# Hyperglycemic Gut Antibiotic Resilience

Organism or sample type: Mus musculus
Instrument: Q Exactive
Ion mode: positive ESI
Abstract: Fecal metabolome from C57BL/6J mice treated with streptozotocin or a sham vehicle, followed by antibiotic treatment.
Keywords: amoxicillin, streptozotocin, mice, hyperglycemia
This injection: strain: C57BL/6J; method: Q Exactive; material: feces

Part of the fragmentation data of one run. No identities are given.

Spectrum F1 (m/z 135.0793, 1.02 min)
68.037 0.06;
83.024 0.03;
84.032 0.10;
93.045 1.00;
94.053 0.73;
135.079 0.41

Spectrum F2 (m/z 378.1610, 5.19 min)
67.054 0.03;
69.070 0.03;
72.081 0.02;
79.054 0.03;
81.070 0.03;
84.081 0.03;
87.044 0.02;
88.039 0.03;
91.054 0.02;
93.070 0.03;
95.086 0.03;
105.070 0.04;
121.101 0.03;
206.064 0.31;
234.095 1.00;
299.054 0.07;
363.137 0.48

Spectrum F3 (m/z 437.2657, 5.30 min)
55.055 0.07;
67.054 0.22;
69.070 0.12;
70.065 0.07;
79.054 0.10;
81.070 0.13;
84.081 0.58;
85.065 0.07;
91.054 0.09;
93.070 0.11;
95.086 0.50;
105.070 0.10;
107.086 0.06;
109.101 0.06;
119.086 0.07;
121.102 0.08;
123.081 0.07;
126.092 0.11;
128.071 0.16;
130.086 0.19;
166.160 0.06;
172.097 0.09;
297.182 0.06;
314.211 0.09;
332.222 0.08;
401.235 0.08;
419.252 0.48;
437.261 1.00

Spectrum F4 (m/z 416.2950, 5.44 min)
55.054 0.03;
57.069 0.03;
60.080 0.12;
67.053 0.06;
69.069 0.05;
79.053 0.03;
81.069 0.06;
84.080 0.05;
85.027 1.00;
86.095 0.05;
91.053 0.03;
93.068 0.04;
95.084 0.07;
97.100 0.03;
105.068 0.03;
107.084 0.04;
109.100 0.05;
120.079 0.04;
121.100 0.05;
123.116 0.03;
132.010 0.03;
135.115 0.04;
144.100 0.03;
145.099 0.03;
230.117 0.06;
273.202 0.10;
302.138 0.03;
416.294 0.71

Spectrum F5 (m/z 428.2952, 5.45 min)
55.054 0.05;
57.033 0.04;
60.080 0.19;
67.053 0.08;
69.069 0.04;
79.053 0.06;
81.069 0.09;
83.084 0.05;
85.027 1.00;
91.053 0.06;
93.069 0.08;
95.084 0.06;
105.068 0.04;
107.084 0.06;
109.100 0.03;
111.079 0.02;
119.084 0.04;
121.100 0.11;
131.084 0.03;
133.099 0.04;
135.115 0.04;
137.094 0.05;
144.100 0.04;
147.115 0.03;
165.089 0.08;
249.181 0.07;
351.211 0.04;
428.294 0.88

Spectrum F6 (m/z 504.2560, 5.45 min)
69.069 0.05;
79.053 0.08;
81.069 0.10;
93.069 0.10;
95.084 0.10;
105.068 0.10;
107.084 0.09;
119.084 0.12;
123.079 0.08;
131.084 0.05;
133.100 0.08;
145.099 0.09;
147.115 0.05;
157.099 0.10;
159.115 0.10;
171.115 0.06;
185.130 0.05;
197.129 0.05;
199.145 0.06;
211.145 0.07;
229.156 0.06;
317.224 0.05;
335.232 0.16;
353.242 0.48;
371.253 1.00;
389.264 0.09;
406.289 0.10;
424.300 0.53

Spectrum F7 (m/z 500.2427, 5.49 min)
81.069 0.09;
85.027 0.13;
93.069 0.08;
95.084 0.06;
98.059 0.12;
105.068 0.07;
107.084 0.07;
108.046 0.24;
109.100 0.07;
110.042 0.09;
123.079 0.08;
126.020 0.08;
141.017 0.10;
151.073 1.00;
175.073 0.11;
191.104 0.25;
271.166 0.07;
289.176 0.49;
307.187 0.19;
320.241 0.07;
337.247 0.11;
338.251 0.13;
380.289 0.08;
381.293 0.12;
445.288 0.15;
446.288 0.13;
463.302 0.08;
464.261 0.07

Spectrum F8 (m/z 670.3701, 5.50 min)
54.927 0.03;
56.012 0.02;
57.033 0.04;
60.080 0.16;
71.028 0.03;
73.027 0.05;
81.069 0.03;
85.027 1.00;
86.095 0.04;
95.084 0.05;
111.042 0.03;
123.042 0.72;
137.058 0.04;
141.016 0.04;
144.100 0.07;
149.058 0.03;
163.073 0.05;
183.052 0.03;
305.245 0.03;
312.828 0.03;
328.153 0.03;
333.238 0.17;
435.268 0.04;
494.340 0.65;
670.369 0.43

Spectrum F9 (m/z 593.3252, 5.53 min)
55.054 0.05;
65.925 0.04;
83.084 0.06;
108.079 0.03;
120.079 0.05;
121.087 0.04;
124.074 0.03;
126.090 0.03;
134.094 0.03;
136.074 0.14;
164.068 0.16;
166.084 0.04;
180.099 0.08;
211.120 0.16;
212.128 0.10;
225.136 0.11;
226.143 0.03;
269.125 0.06;
270.132 0.07;
271.140 0.11;
283.140 0.05;
285.156 0.40;
343.160 0.51;
344.168 1.00;
345.175 0.07;
468.243 0.20;
469.250 0.11;
593.325 0.92

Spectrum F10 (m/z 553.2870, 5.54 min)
55.054 0.04;
57.033 0.03;
58.065 0.04;
59.072 0.03;
60.080 0.15;
67.053 0.08;
79.053 0.11;
81.069 0.05;
84.080 0.09;
85.027 1.00;
91.053 0.13;
93.069 0.08;
95.085 0.03;
105.068 0.08;
107.084 0.02;
117.068 0.06;
119.084 0.05;
122.025 0.07;
130.084 0.08;
131.084 0.07;
133.099 0.03;
144.100 0.10;
145.099 0.05;
164.035 0.03;
187.146 0.02;
201.161 0.02;
331.185 0.06;
553.286 0.80

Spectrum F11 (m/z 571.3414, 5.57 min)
67.053 0.05;
70.064 0.06;
79.053 0.06;
81.069 0.08;
86.095 0.07;
93.068 0.08;
95.084 0.11;
105.068 0.09;
107.084 0.09;
109.100 0.05;
116.069 0.08;
119.084 0.08;
120.079 0.12;
131.084 0.07;
133.100 0.08;
145.099 0.17;
147.115 0.08;
157.099 0.06;
159.115 0.08;
168.100 0.08;
185.130 0.06;
202.120 0.06;
213.161 0.06;
309.176 0.06;
319.237 0.05;
337.246 0.09;
355.258 1.00;
373.268 0.43

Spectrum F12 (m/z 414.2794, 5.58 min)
55.054 0.04;
57.033 0.03;
60.080 0.17;
67.053 0.06;
69.069 0.05;
70.064 0.03;
79.053 0.05;
81.069 0.09;
85.027 1.00;
86.095 0.04;
91.053 0.05;
93.069 0.08;
95.084 0.06;
105.069 0.06;
107.084 0.04;
109.100 0.04;
112.020 0.07;
118.085 0.18;
119.084 0.07;
137.094 0.03;
144.100 0.04;
175.146 0.03;
185.130 0.03;
203.140 0.05;
221.151 0.08;
228.102 0.11;
300.122 0.14;
414.276 0.25
